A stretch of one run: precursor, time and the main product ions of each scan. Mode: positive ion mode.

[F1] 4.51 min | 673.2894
86.0966:126 120.0812:81 129.1020:48 136.0754:78 159.0923:96 171.1136:42 201.1237:73 215.1376:94 228.1316:48 343.1646:358 344.1729:770 345.1820:117 346.1804:51 469.2554:195 470.2626:62 548.2062:260 549.2115:119 673.2913:999

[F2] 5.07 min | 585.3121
157.0612:999 158.0653:85 185.0403:62 194.0468:131 227.1400:206 231.0299:60 249.0406:145 319.1188:218 344.0767:62 369.0727:130 387.0831:74 414.1563:115 439.1518:312 440.1555:69 457.1609:311 509.2306:137 527.2375:273 528.2414:65

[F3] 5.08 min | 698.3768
157.0615:999 158.0645:76 194.0460:85 227.1398:354 319.1187:79 342.1518:74 369.0730:94 377.1911:176 377.6926:72 414.1557:66 439.1512:355 440.1547:71 457.1621:346 458.1649:74 509.2295:233 510.2336:62 527.2399:421 528.2427:108

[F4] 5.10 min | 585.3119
157.0610:999 158.0639:80 194.0462:94 227.1400:207 231.0308:85 249.0412:155 301.1077:51 319.1204:211 369.0736:139 387.0827:71 414.1548:88 439.1509:329 440.1489:56 457.1620:320 458.1654:74 509.2304:149 527.2419:273 528.2432:65

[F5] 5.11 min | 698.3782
157.0612:999 158.0647:73 194.0461:98 227.1398:346 319.1191:81 342.1509:77 369.0729:87 377.1899:182 377.6922:72 414.1568:55 439.1514:318 440.1543:72 457.1620:339 458.1646:71 509.2295:215 510.2336:60 527.2395:428 528.2418:108

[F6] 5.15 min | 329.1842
131.0846:37 148.0720:108 157.0629:48 159.1157:49 194.0389:72 204.0992:36 217.0390:35 219.0372:59 229.1237:37 231.0281:57 235.0513:174 237.0461:178 249.0392:97 253.1904:39 260.0608:117 319.1192:50 327.1577:36 329.1836:999

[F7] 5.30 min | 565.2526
105.0036:98 140.0690:51 153.0925:50 181.1256:51 223.1442:52 250.1053:231 267.1323:999 268.1347:87 301.1400:135 302.1469:63 321.1128:90 325.2106:62 353.2466:65 355.2619:88 463.2358:63 481.2452:82 562.3400:112 563.3558:355

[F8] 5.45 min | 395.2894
83.0845:86 145.1010:70 147.0796:63 157.1015:61 163.0755:63 171.1158:49 175.0771:72 199.1489:56 254.1195:61 271.1242:81 272.1297:999 273.1314:130 273.1816:62 330.2449:74 359.2698:97 360.2589:48 377.2829:70 393.2235:101

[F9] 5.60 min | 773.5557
161.1328:87 175.1484:35 193.1235:84 255.2115:140 256.2121:35 311.2339:73 329.2483:999 330.2510:260 347.2586:105 348.2611:38 353.2482:136 354.2494:41 355.2645:240 356.2702:65 371.2601:100 373.2743:150 374.2825:46 389.2711:53

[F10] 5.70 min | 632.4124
159.1169:112 161.1319:50 337.2545:63 353.2464:62 355.2627:452 356.2674:112 373.2748:170 410.2610:50 429.2295:87 446.2781:80 447.2431:418 448.2447:101 463.2390:60 465.2525:192 466.2561:53 483.2641:61 623.4024:52 632.4124:999

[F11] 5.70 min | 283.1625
95.0834:159 105.0709:131 107.0854:111 119.0860:146 159.1170:116 161.1331:113 187.1051:113 197.1061:167 200.1148:260 205.1049:150 206.1145:449 209.1219:134 215.1205:671 224.1249:999 232.1257:111 233.1299:411 269.1082:130 271.1197:117

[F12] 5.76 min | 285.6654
95.0851:141 107.0871:89 109.1006:103 119.0854:111 133.1012:118 145.1019:129 159.1174:166 161.1321:113 169.0786:98 183.0889:89 187.1076:135 196.0964:93 200.1140:113 206.1147:368 214.1144:93 215.1203:610 224.1256:999 233.1309:340

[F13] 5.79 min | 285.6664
81.0697:114 95.0838:134 119.0852:118 147.1155:118 159.1173:120 161.1338:112 187.1065:150 190.0932:113 197.1082:164 200.1153:169 206.1141:220 214.1133:93 215.1199:664 224.1258:999 225.1271:98 233.1303:323 269.1095:100 269.1914:94

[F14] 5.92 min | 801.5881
180.1022:999 181.1057:112 303.1710:112 305.1870:183 306.1894:25 337.2534:20 355.2633:457 356.2658:129 357.2785:60 371.2597:21 373.2737:231 374.2768:70 389.2672:20

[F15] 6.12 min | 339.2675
133.1017:79 147.1166:51 159.1161:66 180.1024:999 181.1041:161 198.0799:52 206.0504:49 224.0606:205 240.0520:113 242.0687:166 243.0723:53 297.1423:52 321.2643:90 339.2678:142

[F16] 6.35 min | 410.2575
107.0821:134 145.1007:320 147.1184:231 149.1303:231 159.1172:356 163.1467:140 199.1479:279 201.1632:169 215.1809:182 227.1816:143 309.2564:668 310.2566:240 327.2657:169 337.2512:432 355.2620:999 356.2702:210 357.2747:197 373.2716:166

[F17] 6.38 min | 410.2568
105.0696:414 119.0847:399 145.0997:436 147.1150:350 159.1166:369 309.2570:999 310.2570:343 327.2733:373 337.2486:406 355.2664:772 356.2660:638 357.2772:332

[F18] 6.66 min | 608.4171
195.1385:41 247.1691:61 339.2675:49 357.2784:999 358.2817:312 402.2571:73 403.2693:45 410.2592:75 411.2631:118 429.2311:61 431.2450:127 447.2388:302 448.2432:100 449.2550:312 450.2618:85 465.2488:75 467.2666:189 468.2710:63

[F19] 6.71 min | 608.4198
147.1177:79 214.0450:81 221.1545:59 339.2676:75 357.2775:999 358.2818:249 402.2563:58 421.2737:82 429.2289:91 431.2455:163 432.2488:57 447.2374:180 449.2560:448 450.2549:124 465.2480:68 467.2666:333 605.3443:62 606.3361:68

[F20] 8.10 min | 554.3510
133.0857:47 505.2914:55 525.3541:48 554.3475:999

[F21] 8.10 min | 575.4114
575.4081:999

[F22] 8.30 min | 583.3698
580.2903:51 583.3724:999

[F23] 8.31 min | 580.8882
117.0865:391 175.1306:549 233.1744:347 313.1956:486 579.2944:999

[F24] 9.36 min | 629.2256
103.0367:63 117.0885:52 157.1218:41 285.0075:66 299.0590:41 299.1105:42 331.0997:999 332.1032:189 333.1065:78 343.0990:472 344.1021:131 355.0606:98 357.0686:49 371.1007:42 595.3690:41 626.4196:43 627.3842:48 629.2208:52

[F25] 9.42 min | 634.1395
223.0608:428 225.0426:221 225.0602:266 226.0436:164 285.0078:213 286.0102:170 287.0063:309 299.0585:224 300.0601:290 301.0567:455 355.0649:271 356.0653:592 357.0641:694 358.0653:611 359.0562:186 373.0949:206 374.0951:174 634.1403:999

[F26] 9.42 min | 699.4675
117.0883:111 133.0836:48 157.0972:63 175.1288:99 233.1698:58 313.1938:56 331.1997:53 371.2329:88 389.2408:83 390.2467:47 447.2879:116 505.2951:46 505.3336:69 621.4122:64 679.4492:48 699.4687:999

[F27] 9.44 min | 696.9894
87.0387:467 89.0589:375 99.0789:481 117.0893:999 133.0835:435 151.0657:476 175.1304:745 186.1207:504 233.1716:351 313.1971:430 331.2018:389 371.2433:592 447.2809:541 505.3272:865 563.3627:652 621.4061:615 693.4398:638 694.4489:481

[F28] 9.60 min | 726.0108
108.0832:283 115.0742:329 117.0881:999 157.1197:268 175.1311:797 233.1700:423 313.1984:245 331.2024:151 389.2392:223 447.2883:310 448.2877:211 505.3246:364 609.3831:151 621.4082:357 622.4224:153 679.4405:181

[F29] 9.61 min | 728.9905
117.0897:137 175.1254:100 233.1730:42 255.1541:47 313.1945:59 389.2462:75 447.2866:100 448.2944:55 505.3257:99 563.3665:50 564.3674:42 619.3859:37 621.4088:88 679.4496:53 726.7686:43 727.1044:56 727.4709:192 728.9909:999

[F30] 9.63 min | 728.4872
115.0722:22 117.0887:123 157.1049:27 157.1193:37 175.1306:63 186.1206:63 313.1958:29 389.2422:55 390.2491:23 447.2849:97 505.3265:80 563.3708:51 564.3754:34 621.4125:96 622.4029:30 679.4543:59 726.7957:26 728.4872:999

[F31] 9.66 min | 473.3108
242.8507:31 249.0650:187 305.1253:542 306.1289:125 307.1059:48 361.1875:999 362.1885:277 363.1673:44 417.2470:249 418.2521:71 471.3178:34 473.3054:29

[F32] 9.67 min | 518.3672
249.0634:42 305.1296:237 306.1281:65 361.1871:999 362.1914:221 363.1775:35 417.2492:578 418.2505:93 473.3057:214 474.3129:70 515.3517:53 516.3444:35

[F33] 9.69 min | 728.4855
87.0414:38 99.0771:39 115.0730:35 117.0898:69 157.1004:46 175.1302:114 186.1224:37 233.1745:37 389.2453:56 447.2845:129 498.3056:35 505.3276:80 549.3495:35 563.3616:59 621.4091:88 679.4537:56 726.7507:38 728.4828:999

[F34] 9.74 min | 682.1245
89.0585:210 115.0755:278 117.0891:999 133.0835:342 157.1226:250 175.1292:793 190.9027:203 366.2262:191 391.2242:215 405.2431:244 449.2701:195 490.3040:226 579.3670:203 623.3833:232 653.4034:222 679.1063:403 679.4473:759 680.4465:266

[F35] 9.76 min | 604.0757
117.0899:798 133.0866:526 157.1151:745 344.2122:579 375.2037:467 389.2454:644 391.2191:449 432.2713:556 433.2447:455 447.2815:999 493.2877:639 505.3234:573 601.4604:780 602.3494:491

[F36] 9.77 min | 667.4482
87.0423:504 117.0886:999 133.0840:710 175.1286:298 177.1065:485 284.8083:450 389.2387:400 391.2216:285 405.2407:317 419.2460:314 463.2812:301 479.2713:419 565.3505:365 579.3624:292 595.3489:289 664.0901:403 664.4252:276 664.7547:774

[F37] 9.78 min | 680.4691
87.0424:602 89.0578:691 99.0785:448 117.0880:828 133.0819:935 157.1188:440 175.1280:555 233.1733:602 419.2445:410 433.2739:470 463.2787:422 468.2924:427 505.3181:440 621.4106:465 677.4207:538 678.1028:457 678.4232:999 678.7651:516

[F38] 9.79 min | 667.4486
87.0418:826 89.0564:498 115.0736:467 117.0901:999 133.0837:748 157.1208:521 165.0983:433 175.1292:511 177.1077:488 284.8132:501 361.2130:420 363.1965:413 446.2771:460 447.2622:511 463.2751:386 535.3303:362 579.3644:433 593.3488:390

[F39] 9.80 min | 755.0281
87.0419:333 99.0792:177 108.0837:205 115.0725:298 117.0896:999 133.0824:190 157.1193:452 175.1286:716 186.1207:328 233.1712:290 331.2065:233 371.2315:185 389.2458:369 447.2852:454 505.3272:309 563.3688:257 621.4059:348 679.4430:257

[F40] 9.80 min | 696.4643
87.0432:257 99.0791:237 108.0838:209 115.0707:187 117.0884:429 144.0731:145 157.1197:152 175.1283:355 233.1681:157 313.1958:154 389.2501:225 447.2830:253 505.3199:276 563.3571:147 692.7734:544 693.1047:999 693.4389:977 693.7803:465

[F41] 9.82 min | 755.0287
99.0782:341 115.0722:247 117.0886:999 133.0824:262 157.1019:296 157.1213:336 175.1298:752 176.1329:240 186.1208:279 233.1711:254 389.2420:369 447.2831:820 505.3247:564 506.3300:241 563.3684:496 621.4120:422 679.4481:356 737.4816:303

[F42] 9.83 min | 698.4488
87.0423:155 99.0796:170 115.0728:131 117.0888:302 157.1200:95 175.1298:218 233.1718:100 389.2475:129 409.2615:122 438.2836:104 438.7857:93 447.2868:127 467.3037:116 505.3181:165 563.3670:105 621.4085:144 679.4499:78 698.4450:999

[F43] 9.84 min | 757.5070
115.0733:48 117.0886:108 157.1024:42 157.1184:54 175.1309:73 186.1231:58 233.1709:50 389.2439:95 447.2855:106 505.3257:81 563.3669:88 621.4103:82 679.4484:57 737.4849:44 754.8481:47 755.1734:47 755.5029:55 757.5060:999

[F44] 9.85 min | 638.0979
89.0560:700 99.0777:995 117.0891:916 133.0818:999 175.1284:568 284.8107:475 347.1948:568 391.2272:744 395.2420:616 405.2461:739 419.2233:467 419.2550:572 433.2687:502 435.2548:493 634.7448:607 635.0832:620 635.4025:836 635.6547:533

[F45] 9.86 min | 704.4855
117.0886:627 175.1309:661 223.0582:335 233.1704:526 285.0070:408 299.0570:470 355.0625:759 356.0608:386 359.0230:389 371.0997:473 389.2436:350 438.2768:433 447.2820:519 467.3035:414 505.3249:335 702.1047:577 702.4387:999 702.7746:751

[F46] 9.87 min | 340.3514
88.0738:129 340.3523:999

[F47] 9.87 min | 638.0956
89.0589:657 99.0778:468 108.0841:313 115.0737:463 117.0891:999 133.0848:418 175.1312:568 177.1126:455 375.2276:463 433.2686:337 535.3335:421 563.3644:387 593.3715:365 607.3920:294 609.3702:310 623.3788:465 634.7322:305 635.0633:363

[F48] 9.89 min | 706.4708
223.0602:678 224.0628:306 285.0045:375 299.0579:670 300.0584:365 301.0539:357 355.0643:999 356.0651:819 357.0627:869 359.0232:405 360.0240:284 361.0189:268 372.0960:288 373.0914:280 430.0828:258 431.0779:231 703.1196:248 706.4724:793

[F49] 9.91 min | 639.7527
89.0595:47 115.0740:44 117.0882:129 157.1222:56 175.1291:53 233.1699:63 363.1918:50 389.2502:43 425.2584:91 447.2832:71 461.2822:61 483.2905:56 491.3127:47 505.3243:78 512.3188:58 563.3674:55 621.4082:76 639.7482:999

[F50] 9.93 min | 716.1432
87.0414:302 89.0566:253 99.0783:768 108.0850:409 115.0735:344 117.0889:999 133.0843:619 144.0752:541 157.1219:504 175.1299:535 233.1715:393 389.2452:242 391.2245:251 447.2788:255 535.3274:246 563.3383:280 651.4130:269 713.4437:240

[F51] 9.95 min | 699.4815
117.0887:372 133.0846:169 149.0418:127 157.1200:216 175.1300:279 223.0591:536 285.0056:277 297.0773:159 299.0573:461 355.0652:999 356.0648:259 359.0237:438 371.0949:320 429.0822:257 430.0818:133 447.2845:129 505.3201:129 563.3623:198

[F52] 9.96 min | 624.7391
393.9627:23 475.9861:26 477.9789:41 539.9978:97 558.0034:35 622.0171:999 623.0218:168 624.7370:101

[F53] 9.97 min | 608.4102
89.0580:487 108.0826:334 115.0732:626 117.0880:781 157.1171:431 175.1291:383 375.2306:422 381.2305:360 389.2399:448 433.2730:363 439.2847:457 447.2795:999 449.2619:594 497.3075:321 505.3301:441 507.2969:568 563.3647:756 605.3978:412

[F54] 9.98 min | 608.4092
99.0776:286 115.0743:296 117.0888:999 157.1188:251 175.1308:507 186.1214:229 389.2434:353 391.2303:349 409.2537:324 433.2749:221 447.2839:357 468.7958:221 491.3102:213 505.3227:418 507.3001:249 549.3459:215 563.3776:438 605.3804:290

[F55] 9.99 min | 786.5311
117.0874:98 157.0999:46 175.1305:56 186.1207:42 215.1435:46 233.1694:63 371.2314:31 389.2420:74 447.2824:98 505.3251:87 563.3643:80 621.4094:81 679.4489:56 680.4553:38 737.4828:38 738.4869:35 784.5156:32 786.5272:999

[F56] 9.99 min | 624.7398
393.9628:20 475.9838:21 477.9807:34 539.9947:112 558.0045:37 622.0178:999 623.0206:164 624.7373:71

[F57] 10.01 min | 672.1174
99.0788:519 115.0729:290 117.0893:999 133.0839:331 175.1298:673 233.1727:287 347.1945:317 419.2559:353 435.2457:299 449.2627:326 475.2965:292 521.3243:358 535.3354:331 565.3436:324 651.4140:282 667.4064:326 669.0948:475 669.4291:616

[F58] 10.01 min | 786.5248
117.0882:72 157.1013:36 175.1299:75 186.1219:45 331.2018:32 371.2392:26 389.2420:64 447.2831:101 448.2928:27 505.3265:90 563.3640:75 621.4086:97 679.4448:61 680.4534:32 737.4871:52 784.1978:27 784.5246:27 786.5255:999

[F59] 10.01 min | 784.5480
117.0877:563 157.1189:316 175.1306:582 186.1218:273 233.1681:374 331.2063:304 389.2404:519 447.2861:794 505.3268:724 563.3681:703 621.4039:648 622.4048:240 679.4486:334 737.4843:292 780.8337:600 781.1662:999 781.5010:882 781.8341:494

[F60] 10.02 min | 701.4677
117.0888:407 175.1295:593 223.0591:436 285.0056:345 299.0562:568 355.0640:999 359.0237:384 371.0906:269 389.2444:279 438.2785:262 447.2819:332 505.3288:358 563.3624:262 621.4100:253 679.4501:253 697.7794:401 698.1136:368 698.4446:382

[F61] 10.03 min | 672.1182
87.0415:686 89.0575:394 115.0712:727 117.0869:999 157.1190:589 175.1298:348 419.2509:361 447.2796:371 491.3071:404 535.3374:448 563.3581:361 565.3438:321 593.3695:359 623.3864:319 651.4182:462 668.7592:611 669.0987:607 669.4288:423

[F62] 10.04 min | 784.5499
99.0795:325 115.0737:248 117.0876:709 157.1031:253 157.1183:331 175.1297:618 186.1209:508 233.1682:489 389.2452:691 447.2874:772 505.3235:711 563.3672:768 621.4046:543 679.4464:414 737.4892:413 780.8290:539 781.1664:999 781.5002:438

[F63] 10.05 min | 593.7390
99.0805:346 117.0881:592 186.1187:463 191.1224:375 310.3040:564 331.2009:459 351.2222:322 389.2410:979 405.2362:359 417.2528:342 446.2743:427 447.2858:894 463.2768:660 505.3257:999 521.3187:451 563.3632:612 579.3559:334 591.3734:330

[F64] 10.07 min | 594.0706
89.0583:315 117.0887:584 133.0805:323 184.8856:323 233.1641:386 310.2991:410 313.1971:539 389.2441:995 405.2382:398 409.2540:344 433.2622:415 447.2751:568 505.3235:559 521.3237:489 563.3643:999 579.3553:456 591.3784:485

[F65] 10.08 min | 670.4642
99.0779:225 117.0893:349 133.0805:191 157.1206:264 175.1287:396 177.1119:169 233.1694:223 389.2390:259 447.2798:375 505.3219:297 563.3599:205 581.3447:145 621.3968:229 622.4014:155 665.4303:168 668.0872:999 668.4236:869 668.7594:511

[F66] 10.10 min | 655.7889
87.0403:409 99.0776:735 115.0708:370 117.0894:694 133.0825:696 157.1193:571 175.1290:964 363.1872:328 375.2290:442 421.2355:378 425.2528:567 447.2859:453 505.3197:392 563.3595:374 595.3527:432 653.4021:999 653.7524:991 654.0832:708

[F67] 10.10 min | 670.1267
87.0426:105 99.0789:112 117.0886:308 133.0819:108 157.1199:126 175.1300:233 215.1421:108 284.8058:133 389.2426:176 407.2145:123 447.2748:222 505.3184:250 563.3620:211 621.3954:146 640.3841:120 667.4286:140 668.0872:999 668.4227:831

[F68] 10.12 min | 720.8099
99.0755:323 117.0868:737 133.0827:537 157.1175:572 175.1295:633 233.1683:366 377.2044:291 405.2339:368 439.2732:319 463.2784:404 493.2900:296 505.3107:329 521.3132:296 711.4331:304 717.4501:481 717.7818:999 718.1227:460 720.8034:368

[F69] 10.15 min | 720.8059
99.0773:518 115.0717:366 117.0863:999 133.0803:653 157.1178:341 175.1279:622 177.1073:737 381.2245:235 405.2355:250 435.2457:237 449.2594:321 579.3422:243 637.3936:366 651.4022:235 695.4209:241 709.4406:260 717.4533:389 717.7920:260

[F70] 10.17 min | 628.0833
87.0411:435 99.0773:518 115.0717:411 117.0862:999 157.1176:444 175.1280:657 355.0592:701 356.0586:522 389.2372:720 405.2294:531 433.2646:575 439.2654:440 447.2806:694 449.2612:457 491.2987:472 505.3129:474 563.3557:592 621.3943:579

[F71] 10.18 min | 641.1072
99.0771:426 117.0884:999 133.0811:472 175.1276:521 233.1673:361 377.2001:361 389.2400:599 403.2348:400 435.2422:381 447.2792:534 461.2847:345 505.3221:676 549.3444:290 563.3594:803 621.3999:524 638.7325:692 639.0633:814 639.3994:759

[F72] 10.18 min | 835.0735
115.0717:479 117.0870:999 157.1183:380 175.1269:918 389.2410:520 433.2622:620 447.2804:862 491.3051:396 505.3194:449 549.3472:370 563.3539:685 607.3868:517 621.3972:388 665.4251:377 679.4340:576 723.4647:485 833.2070:418 833.5294:368

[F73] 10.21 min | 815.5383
99.0783:51 117.0873:86 157.0989:37 157.1172:53 175.1281:76 186.1189:55 233.1680:35 331.1988:31 389.2392:94 447.2784:102 505.3185:92 563.3559:82 564.3606:36 621.4009:93 679.4385:76 680.4412:37 737.4798:51 815.5364:999

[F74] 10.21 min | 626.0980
117.0867:73 133.0805:62 175.1273:94 177.1069:69 355.0576:93 389.2362:126 447.2761:107 448.2850:55 505.3164:85 507.2968:66 540.9966:82 563.3607:87 621.3951:94 622.0076:95 623.0117:999 623.3768:72 624.0117:164 624.3927:70

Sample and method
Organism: Rattus norvegicus
Mass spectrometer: impact
Preparation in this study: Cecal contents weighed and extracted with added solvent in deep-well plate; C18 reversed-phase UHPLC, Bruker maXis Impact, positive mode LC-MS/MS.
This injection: material: cecal content; method: C18 reversed-phase UHPLC, positive mode, Bruker maXis Impact
